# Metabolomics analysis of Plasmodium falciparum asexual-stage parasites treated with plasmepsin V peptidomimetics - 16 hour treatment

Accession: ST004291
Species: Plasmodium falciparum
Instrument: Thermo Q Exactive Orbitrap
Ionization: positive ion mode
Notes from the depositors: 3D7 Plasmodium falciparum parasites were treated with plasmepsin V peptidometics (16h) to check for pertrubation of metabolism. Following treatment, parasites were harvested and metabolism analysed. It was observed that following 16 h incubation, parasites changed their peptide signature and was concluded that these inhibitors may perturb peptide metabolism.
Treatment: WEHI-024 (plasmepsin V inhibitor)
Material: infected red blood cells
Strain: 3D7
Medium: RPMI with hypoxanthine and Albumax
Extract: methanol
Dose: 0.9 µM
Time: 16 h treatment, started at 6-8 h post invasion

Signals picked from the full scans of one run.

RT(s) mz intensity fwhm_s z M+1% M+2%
1293 453.464 3.4e4 9 - - -
1295 123.594 9.9e4 9 - - -
1304 340.182 4.0e4 7 - - -
1307 130.933 3.4e4 50 - - -
1314 337.899 1.3e5 12 - - -
1314 354.925 4.4e4 12 - - -
1317 100.112 5.0e4 29 - - -
1318 160.181 5.6e4 158 - - -
1319 211.036 4.3e4 16 - - -
1320 171.053 3.9e4 11 - - -
1321 155.079 1.4e5 14 - - -
1321 177.087 4.2e4 13 - - -
1322 247.166 4.8e4 59 - - -
1322 230.081 4.3e4 16 - - -
1322 265.188 3.3e4 8 - - -
1323 212.072 6.1e4 20 - - -
1324 262.888 7.3e4 14 - - -
1324 410.943 3.7e4 7 - - -
1325 274.959 7.2e4 12 - - -
1325 319.879 3.4e4 12 - - -
1326 133.115 3.4e4 7 - - -
1328 272.233 4.6e4 128 - - -
1330 498.401 7.4e4 118 - - -
1342 266.966 7.6e4 151 - - -
1346 100.112 5.1e4 33 - - -
1357 225.052 4.0e4 19 - - -
1358 226.086 7.1e4 18 - - -
1358 244.097 3.7e4 18 - - -
1359 283.037 3.4e4 17 - - -
1360 169.095 1.5e5 17 - - -
1374 100.112 4.0e4 107 - - -
1442 175.089 7.0e4 12 - - -
1442 175.144 6.4e4 13 - - -
1443 158.092 3.3e4 21 - - -
1445 176.116 9.4e4 24 - - -
1445 254.092 5.0e4 23 - - -
1447 197.101 5.0e4 24 - - -
1448 219.109 3.5e4 22 - - -
1449 175.139 3.4e4 12 - - -
1452 175.131 4.6e4 23 - - -
1479 340.260 2.0e5 4 - - -
1480 211.108 3.8e4 298 - - -
1577 257.152 7.0e4 235 1 12 -
1584 321.939 3.9e4 150 - - -
1604 97.991 1.5e5 121 - - -
1613 130.933 4.8e4 196 - - -
1629 137.984 3.4e4 45 - - -
1632 236.897 4.3e4 16 - - -
1632 96.957 4.0e4 44 - - -
1636 162.929 1.5e5 18 - - -
1636 302.868 4.4e4 15 - - -
1638 202.921 1.7e5 17 - - -
1639 186.944 3.4e4 15 - - -
1641 308.885 1.1e5 12 - - -
1642 268.893 1.8e5 15 - - -
1642 414.849 4.9e4 12 - - -
1643 374.857 1.1e5 11 - - -
1643 546.793 5.5e4 9 - - -
1643 352.875 4.6e4 13 - - -
1643 440.828 4.3e4 13 - - -
1643 334.864 3.6e4 12 - - -
1644 480.820 3.9e4 9 - - -
1646 341.250 4.7e4 5 - - -
1648 183.065 1.1e5 18 - - -
1648 165.054 9.7e4 13 - - -
1648 221.117 7.0e4 10 - - -
1648 259.190 4.4e4 10 - - -
1648 415.245 4.0e4 5 - - -
1649 312.216 8.5e4 13 1 23 -
1649 503.297 3.9e4 7 - - -
1649 413.790 3.8e4 8 - - -
1650 239.127 1.8e5 23 1 12 -
1650 277.179 7.3e4 10 - - -
1650 203.106 4.7e4 12 - - -
1650 372.065 3.7e4 7 - - -
1651 412.795 7.1e4 6 - - -
1651 317.172 6.8e4 13 - - -
1651 131.118 3.8e4 13 - - -
1651 164.930 3.8e4 14 - - -
1652 262.237 6.1e4 6 - - -
1652 382.780 5.8e4 7 - - -
1652 214.099 5.1e4 22 - - -
1652 363.289 4.9e4 5 - - -
1652 218.183 4.6e4 12 - - -
1652 227.205 3.4e4 7 - - -
1653 161.096 1.9e5 54 - - -
1653 324.216 1.9e5 12 - - -
1653 526.372 1.6e5 10 1 34 -
1653 227.151 1.0e5 8 - - -
1653 251.164 9.7e4 114 - - -
1653 286.958 7.4e4 9 - - -
1653 284.221 7.0e4 41 - - -
1653 330.008 6.0e4 7 - - -
1653 459.271 5.8e4 11 - - -
1653 254.174 5.8e4 4 - - -
1654 499.403 1.7e5 7 - - -
1654 447.915 1.5e5 14 - - -
1654 453.446 1.4e5 4 - - -
1654 340.327 1.1e5 3 - - -
1654 227.212 1.1e5 4 - - -
1654 247.226 7.7e4 10 - - -
1654 153.127 7.2e4 6 - - -
1654 332.279 5.7e4 6 - - -
1655 179.106 1.7e5 306 - - -
1655 296.917 1.6e5 28 - - -
1655 150.026 1.0e5 8 - - -
1655 267.195 9.1e4 8 - - -
1655 445.916 8.9e4 6 - - -
1655 200.173 8.6e4 14 - - -
1655 428.890 8.5e4 14 - - -
1655 185.117 7.6e4 6 - - -
1655 145.097 7.3e4 13 - - -
1655 240.159 7.0e4 11 - - -
1655 312.252 6.8e4 8 - - -
1655 241.216 6.5e4 8 - - -
1655 305.250 4.3e4 9 - - -
1655 181.122 3.9e4 12 - - -
1655 314.269 3.6e4 6 - - -
1655 196.954 3.6e4 6 - - -
1655 159.157 3.5e4 11 - - -
1655 286.310 3.3e4 6 - - -
1656 430.886 1.7e5 10 - - -
1656 209.190 1.2e5 25 - - -
1656 343.153 9.2e4 10 - - -
1656 213.185 5.9e4 8 - - -
1656 225.185 4.3e4 13 - - -
1656 265.180 4.0e4 8 - - -
1656 144.138 3.8e4 12 - - -
1656 473.378 3.6e4 8 - - -
1656 156.102 3.5e4 7 - - -
1656 222.112 3.3e4 7 - - -
1657 340.293 1.0e5 4 - - -
1657 246.170 6.4e4 12 - - -
1658 242.175 1.8e5 24 - - -
1658 380.874 1.4e5 8 - - -
1658 446.845 1.3e5 12 - - -
1658 464.881 9.3e4 10 - - -
1658 694.846 7.6e4 6 - - -
1658 548.866 7.6e4 8 - - -
1658 358.917 7.6e4 9 - - -
1658 235.169 6.8e4 10 - - -
1658 486.867 6.8e4 8 - - -
1659 340.880 1.8e5 13 - - -
1659 380.900 1.1e5 9 - - -
1659 632.846 1.0e5 8 - - -
1659 253.191 8.4e4 16 - - -
1659 252.928 8.0e4 6 - - -
1659 177.091 7.7e4 8 - - -
1659 277.730 7.2e4 12 - - -
1659 402.882 7.2e4 7 - - -
1659 237.184 6.4e4 10 - - -
1659 185.042 3.4e4 12 - - -
1660 302.564 1.3e5 7 - - -
1660 716.829 9.2e4 9 - - -
1660 259.190 8.2e4 6 - - -
1660 255.231 3.6e4 10 - - -
1660 129.127 2.0e5 20 - - -
1660 167.034 1.7e5 6 - - -
1660 800.808 1.0e5 5 - - -
1660 253.179 9.9e4 5 - - -
1660 135.101 4.1e4 12 - - -
1660 100.075 4.1e4 10 - - -
1660 183.101 3.8e4 12 - - -
1661 209.154 2.8e5 6 - - -
1661 171.112 1.4e5 9 - - -
1661 167.107 9.8e4 6 - - -
1661 169.122 8.0e4 7 - - -
1661 279.231 3.8e4 12 - - -
1662 290.186 1.2e5 18 - - -
1662 172.169 1.1e5 5 - - -
1663 111.117 2.0e5 16 - - -
1663 284.961 1.2e5 6 - - -
1663 128.070 4.9e4 9 - - -
1663 251.200 4.7e4 12 - - -
1664 616.175 2.2e5 17 - - -
1664 294.206 2.0e5 33 - - -
1664 449.911 1.3e5 7 - - -
1664 211.169 7.3e4 16 - - -
1665 208.169 1.6e5 9 - - -
1665 164.107 1.3e5 6 - - -
1665 222.148 6.2e4 8 - - -
1665 169.086 5.0e4 8 - - -
1665 200.128 4.9e4 7 - - -
1666 226.180 3.0e5 21 - - -
1666 308.567 2.3e5 5 - - -
1666 194.154 2.0e5 7 - - -
1666 318.899 1.9e5 26 - - -
1666 215.164 1.8e5 5 - - -
1666 399.250 1.7e5 14 - - -
1666 360.180 1.6e5 8 - - -
1666 453.088 1.4e5 7 - - -
1666 182.154 8.6e4 7 - - -
1666 227.083 6.2e4 8 - - -
1666 180.102 5.0e4 16 - - -
1667 177.054 1.8e5 9 - - -
1667 316.285 1.7e5 7 - - -
1667 288.252 1.6e5 3 - - -
1667 313.143 1.3e5 14 - - -
1668 121.072 1.5e5 18 - - -
1668 397.283 1.3e5 17 - - -
